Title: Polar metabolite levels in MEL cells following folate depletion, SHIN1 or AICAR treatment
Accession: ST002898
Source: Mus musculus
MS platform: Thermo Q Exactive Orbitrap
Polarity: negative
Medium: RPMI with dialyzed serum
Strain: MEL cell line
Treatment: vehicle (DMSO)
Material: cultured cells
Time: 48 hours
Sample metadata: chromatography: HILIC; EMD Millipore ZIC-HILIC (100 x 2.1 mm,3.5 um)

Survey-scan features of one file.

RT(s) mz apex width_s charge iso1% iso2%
607 409.098 2.4e5 16 - - -
607 96.977 2.2e5 89 - - -
607 110.024 1.9e5 41 - - -
607 411.068 1.9e5 18 - - -
607 243.014 1.9e5 11 - - -
607 119.035 1.9e5 32 - - -
607 319.031 1.8e5 16 - - -
607 349.057 1.5e5 16 - - -
607 165.053 1.5e5 21 - - -
607 448.103 1.3e5 11 - - -
607 613.070 1.2e5 9 - - -
607 261.061 1.0e5 21 - - -
607 333.046 9.9e4 16 - - -
607 112.040 9.0e4 48 - - -
607 379.068 8.5e4 11 - - -
610 362.073 7.7e5 21 - - -
610 248.077 4.4e5 11 - - -
610 344.026 1.7e5 16 - - -
610 300.048 1.7e5 21 - - -
610 125.047 1.4e5 16 - - -
610 211.001 1.4e5 16 - - -
610 359.037 1.2e5 11 - - -
610 448.004 1.2e5 14 - - -
610 510.073 1.1e5 21 - - -
610 460.073 1.1e5 11 - - -
610 502.119 1.0e5 8 - - -
610 249.061 9.8e4 14 - - -
610 317.062 9.7e4 27 - - -
610 466.002 9.4e4 14 - - -
610 290.967 8.7e4 14 - - -
612 71.014 9.0e5 14 - - -
612 158.993 5.6e5 14 - - -
612 364.052 3.6e5 30 1 18 -
612 487.100 1.6e5 11 - - -
614 313.044 3.8e5 14 - - -
614 323.028 2.5e5 16 - - -
614 243.098 1.8e5 14 - - -
614 317.051 1.2e5 25 - - -
614 208.028 1.1e5 16 - - -
614 219.051 1.1e5 18 - - -
614 230.078 8.9e4 11 - - -
617 73.029 1.9e5 16 - - -
617 520.117 1.9e5 28 - - -
617 378.067 1.2e5 34 - - -
617 274.020 1.0e5 16 - - -
617 494.047 8.3e4 11 - - -
619 143.994 1.0e6 12 - - -
619 176.020 8.1e5 12 - - -
619 628.058 7.7e5 16 1 21 -
619 72.009 4.6e5 12 - - -
619 331.007 2.2e5 9 - - -
619 249.025 2.0e5 23 - - -
619 322.044 1.9e5 11 - - -
619 204.015 1.9e5 16 - - -
619 347.002 1.8e5 12 - - -
619 710.051 1.4e5 14 - - -
619 116.959 9.9e4 50 - - -
619 321.094 9.9e4 39 - - -
619 246.968 9.5e4 9 - - -
619 203.067 8.5e4 23 - - -
621 361.017 9.7e5 12 1 11 -
621 219.014 5.5e5 25 - - -
621 343.042 5.1e5 14 1 12 -
621 143.035 4.5e5 14 - - -
621 353.053 3.9e5 18 - - -
621 379.030 2.7e5 16 - - -
621 236.041 2.0e5 12 - - -
621 288.036 1.7e5 62 - - -
621 356.047 1.5e5 12 - - -
621 218.030 1.4e5 23 - - -
621 214.035 1.3e5 18 - - -
621 378.031 1.3e5 25 - - -
621 265.020 1.2e5 18 - - -
621 229.046 1.2e5 14 - - -
621 334.047 1.0e5 16 - - -
621 280.020 9.7e4 9 - - -
621 397.043 8.5e4 18 - - -
621 171.041 8.2e4 18 - - -
623 291.083 7.4e5 12 1 13 -
623 111.009 6.7e5 18 - - -
623 383.046 4.9e5 16 1 16 -
623 401.057 4.6e5 14 - - -
623 409.042 4.5e5 14 - - -
623 76.970 4.4e5 488 - - -
623 157.014 2.4e5 18 - - -
623 427.053 1.8e5 16 - - -
623 419.068 1.5e5 14 - - -
623 408.046 1.4e5 14 - - -
623 294.993 1.3e5 34 - - -
623 83.014 1.2e5 21 - - -
623 372.970 1.0e5 16 - - -
623 337.041 9.5e4 21 - - -
623 342.047 9.4e4 16 - - -
623 352.057 9.1e4 16 - - -
623 124.040 8.8e4 37 - - -
623 390.036 8.4e4 12 - - -
626 101.024 7.2e5 60 - - -
626 100.985 4.8e5 132 - - -
626 275.040 3.8e5 23 - - -
626 290.051 3.2e5 23 - - -
